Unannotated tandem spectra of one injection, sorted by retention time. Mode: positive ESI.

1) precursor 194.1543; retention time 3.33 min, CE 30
98.0599 1
104.0707 3
129.0732 2
135.0442 3
194.1541 100

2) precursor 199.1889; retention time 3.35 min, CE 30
74.0964 2
199.1889 100

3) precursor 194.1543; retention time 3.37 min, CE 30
98.0601 1
104.0708 3
129.0730 1
135.0442 3
194.1541 100

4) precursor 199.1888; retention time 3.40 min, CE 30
74.0964 2
199.1889 100

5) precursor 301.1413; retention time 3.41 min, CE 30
214.8184 2
301.1423 100

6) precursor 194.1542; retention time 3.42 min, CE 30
98.0601 1
104.0707 3
129.0732 1
135.0442 3
194.1541 100

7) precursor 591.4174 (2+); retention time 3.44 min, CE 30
147.8470 1
212.8514 2
591.4173 100

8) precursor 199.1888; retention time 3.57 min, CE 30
74.0965 1
100.0760 1
199.1890 100

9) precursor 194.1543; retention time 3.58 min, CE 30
98.0601 2
104.0707 4
129.0733 2
135.0442 3
194.1542 100

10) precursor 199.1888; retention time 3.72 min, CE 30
74.0966 1
199.1890 100

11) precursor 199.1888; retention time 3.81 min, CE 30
74.0967 1
100.0761 1
199.1889 100

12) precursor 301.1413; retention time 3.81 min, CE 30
106.0651 1
301.1427 100

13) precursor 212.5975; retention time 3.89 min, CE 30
74.1093 63
95.0495 87
120.8966 64
171.1166 100

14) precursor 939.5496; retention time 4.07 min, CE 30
139.0542 1
496.1747 2
497.1823 15
524.1683 4
541.1707 1
556.1960 100
569.2036 8
574.2068 2
587.2142 4
597.1993 3
629.2249 53
661.2509 9
939.5496 3

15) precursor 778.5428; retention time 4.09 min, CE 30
81.0700 2
86.0965 8
93.0702 1
95.0857 2
109.1013 1
121.1013 1
125.0000 4
184.0735 100
321.2422 4
335.2578 4
581.4559 1
599.4698 1
778.5388 7

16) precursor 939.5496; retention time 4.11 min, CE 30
496.1750 1
497.1822 11
524.1670 2
556.1960 100
569.2041 7
574.2056 2
587.2160 3
597.2001 2
629.2249 88
661.2509 9
939.5496 6

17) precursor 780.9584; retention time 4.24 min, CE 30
86.0965 10
124.9999 5
184.0735 100

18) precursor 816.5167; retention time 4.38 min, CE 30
83.0856 2
97.1016 2
111.1160 1
327.1345 3
373.1410 3
374.1399 2
374.1870 1
400.1693 2
401.1353 18
402.1824 5
414.1447 8
418.1774 5
428.1605 3
430.1774 5
433.1632 10
446.1712 65
456.1577 2
460.1867 1
462.2043 2
464.1797 2
474.1663 75
478.1971 5
488.1823 7
492.1755 5
506.1924 100
520.2096 2
524.2032 4
538.2188 47

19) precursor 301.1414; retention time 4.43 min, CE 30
106.0656 1
301.1429 100

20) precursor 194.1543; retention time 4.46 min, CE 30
98.0601 1
104.0708 4
129.0731 2
135.0443 4
194.1541 100

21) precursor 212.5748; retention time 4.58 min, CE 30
95.0491 34
141.0005 100
170.0280 15

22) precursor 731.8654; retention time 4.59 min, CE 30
90.9586 13
140.1311 13
184.0733 100
219.1359 18
219.1579 15
262.1471 15

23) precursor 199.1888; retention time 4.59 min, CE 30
74.0965 2
199.1889 100

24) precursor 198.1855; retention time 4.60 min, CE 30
83.0858 1
97.1012 1
198.1855 100

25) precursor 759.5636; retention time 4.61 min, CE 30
86.0966 11
87.0998 3
104.1072 1
125.0000 6
127.0042 1
184.0736 100
185.0770 35
186.0780 29
187.0813 3
759.5639 11

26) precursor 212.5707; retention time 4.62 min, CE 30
70.0653 13
95.0490 36
105.0447 31
141.0006 100

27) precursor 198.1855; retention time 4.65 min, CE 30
83.0856 1
97.1013 1
198.1856 100

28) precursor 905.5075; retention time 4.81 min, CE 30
441.1929 4
467.1710 2
468.1798 2
469.1875 3
481.1480 1
495.1655 6
496.1740 5
497.1801 1
512.2073 2
513.2177 2
541.2090 11
553.2102 1
569.2036 100
596.1904 2
597.1981 15
600.2233 1
601.2309 3
626.2652 1
628.2170 11
629.2247 28
845.4820 1

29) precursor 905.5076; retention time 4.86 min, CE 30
441.1918 3
467.1717 2
468.1800 2
469.1873 3
481.1458 1
495.1659 5
496.1729 5
512.2087 1
513.2172 1
541.2090 11
553.2115 1
569.2036 100
596.1938 2
597.1982 14
600.2201 1
601.2322 3
626.2688 1
627.2748 1
628.2169 13
629.2245 26
845.4804 2

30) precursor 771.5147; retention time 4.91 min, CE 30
71.0856 2
81.0700 3
83.0856 3
85.1012 1
86.0965 6
95.0856 4
97.1013 1
109.1013 2
121.1015 1
125.0000 3
135.1170 1
176.9926 3
184.0735 63
185.0770 9
195.0031 100
311.2598 1
574.4918 1
577.5195 12
599.5019 6
771.5125 31

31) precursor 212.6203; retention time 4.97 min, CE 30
85.0598 59
105.0448 73
127.1162 62
141.0005 100
197.7876 65

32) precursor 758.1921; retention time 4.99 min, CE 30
86.0965 10
125.0001 5
184.0735 100

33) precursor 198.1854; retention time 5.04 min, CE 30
83.0857 1
97.1012 1
198.1855 100

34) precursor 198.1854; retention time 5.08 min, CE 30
83.0857 1
198.1855 100

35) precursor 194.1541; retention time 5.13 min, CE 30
98.0600 1
104.0708 2
129.0732 1
135.0439 3
194.1542 100

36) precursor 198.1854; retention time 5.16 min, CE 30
83.0856 1
97.1012 1
198.1855 100

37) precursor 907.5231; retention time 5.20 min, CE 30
441.1926 5
467.1713 3
468.1799 3
469.1872 4
481.1475 1
495.1657 8
496.1741 6
497.1782 1
512.2068 2
513.2162 2
541.2089 13
553.2110 1
569.2035 100
569.2881 2
569.3653 1
596.1917 2
597.1985 12
600.2222 1
601.2301 3
628.2167 11
629.2246 20
847.4988 1

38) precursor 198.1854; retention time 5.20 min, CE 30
83.0858 1
97.1013 1
198.1856 100

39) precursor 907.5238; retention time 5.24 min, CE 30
441.1934 2
467.1716 2
468.1809 1
469.1877 2
495.1657 5
496.1736 3
512.2068 1
541.2094 10
553.2097 1
569.2037 100
596.1917 2
597.1989 16
600.2227 1
601.2292 4
628.2172 14
629.2249 33
847.4996 3
907.5168 2

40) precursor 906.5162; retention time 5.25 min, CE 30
467.1725 2
481.1881 6
495.1666 42
496.1721 2
513.1718 2
527.1929 3
553.1710 2
555.1868 2
567.1869 1
568.1922 2
569.2034 11
585.1964 2
596.1902 7
628.2168 100
906.5150 15

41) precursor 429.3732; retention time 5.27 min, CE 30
71.0857 7
81.0698 1
83.0855 2
85.1012 5
95.0860 5
109.1013 3
149.0963 8
159.1166 2
163.1120 20
165.0912 100
173.1324 2
175.1120 6
177.0908 8
187.1117 3
189.1269 1
191.1069 9
201.1281 4
205.1225 13
215.1444 2
219.1397 6
233.1527 2
247.1713 1
289.2189 2
303.2340 1
401.3412 3
411.3629 3
414.1649 2
429.3732 72

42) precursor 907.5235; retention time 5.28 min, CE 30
441.1928 3
467.1701 2
468.1801 2
469.1875 2
495.1656 6
496.1738 4
512.2054 1
513.2180 1
541.2090 10
553.2103 1
569.2036 100
596.1929 2
597.1986 13
600.2257 1
601.2296 3
628.2169 13
629.2247 23
847.5004 2

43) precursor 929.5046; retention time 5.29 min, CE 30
546.1871 3
547.1968 2
563.1539 3
574.1830 90
575.1908 100
577.1699 11
578.1792 2
591.1854 44
593.2030 2
606.2087 3
618.1730 6
619.1802 15
635.1709 2
650.1992 11
651.2068 82
901.5112 1
929.5040 39

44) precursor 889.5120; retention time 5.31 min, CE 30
277.1799 1
453.1567 2
455.2085 5
467.1694 1
468.1776 1
481.1873 10
482.1940 6
483.2014 1
498.2286 2
514.2194 1
527.2299 2
539.2321 2
555.2244 100
557.2303 1
582.2109 3
583.2191 13
586.2061 2
587.2499 2
610.2725 1
614.2377 26
615.2446 39
716.5895 2
748.6198 1
829.4896 2

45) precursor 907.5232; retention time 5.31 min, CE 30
441.1928 4
467.1705 3
468.1800 2
469.1873 3
481.1478 1
495.1653 8
496.1738 5
497.1764 1
512.2083 2
513.2157 2
541.2090 12
553.2109 1
569.2034 100
596.1923 2
597.1985 12
600.2213 2
601.2305 3
628.2165 11
629.2245 20
847.5032 1

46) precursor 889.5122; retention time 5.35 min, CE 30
81.0699 1
453.1548 2
455.2083 8
467.1692 2
468.1786 2
481.1871 13
482.1945 9
483.2010 2
498.2277 2
514.2231 1
527.2302 3
539.2332 1
555.2244 100
582.2108 3
583.2188 12
586.2049 1
587.2494 2
614.2376 25
615.2448 38
716.5947 1
829.4907 1
889.5115 2

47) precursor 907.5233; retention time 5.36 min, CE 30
441.1923 3
467.1697 2
468.1796 2
469.1873 3
495.1653 6
496.1735 4
512.2059 2
513.2175 2
541.2090 13
553.2198 4
569.2034 100
596.1883 2
597.1984 13
600.2217 2
601.2300 4
628.2164 15
629.2248 29
847.4947 1
889.5786 1
907.5236 2

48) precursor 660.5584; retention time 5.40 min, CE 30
219.1503 100
220.2601 49
297.0110 44
313.2775 56

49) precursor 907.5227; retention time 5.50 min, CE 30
441.1929 4
467.1716 4
468.1789 3
469.1873 3
481.1430 1
495.1662 13
496.1733 5
497.1794 1
500.2077 1
512.2065 2
513.2197 2
527.1964 1
541.2090 24
553.2236 2
569.2037 100
573.2355 2
596.1891 2
597.1987 3
600.2225 5
601.2304 6
628.2167 31
629.2249 35
819.5081 5
879.5248 1
907.5248 2

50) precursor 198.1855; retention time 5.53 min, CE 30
83.0858 1
97.1013 1
198.1855 100

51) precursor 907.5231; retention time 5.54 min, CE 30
441.1923 5
467.1719 4
468.1794 3
469.1874 3
481.1461 1
495.1662 15
496.1739 6
497.1786 1
500.2068 1
512.2061 2
513.2195 2
527.1906 1
528.2017 1
541.2090 30
569.2036 100
573.2365 2
596.1922 2
597.2004 1
600.2225 4
601.2306 5
628.2168 28
629.2247 27
819.5067 5
907.5167 1

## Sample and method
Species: Arabidopsis thaliana
Mass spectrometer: Thermo Q Exactive HF hybrid Orbitrap
Material: plant tissue
Method: lipidomics, CSH C18, positive mode
Dataset: Arabidopsis Nit1 knockout metabolomics
Accession: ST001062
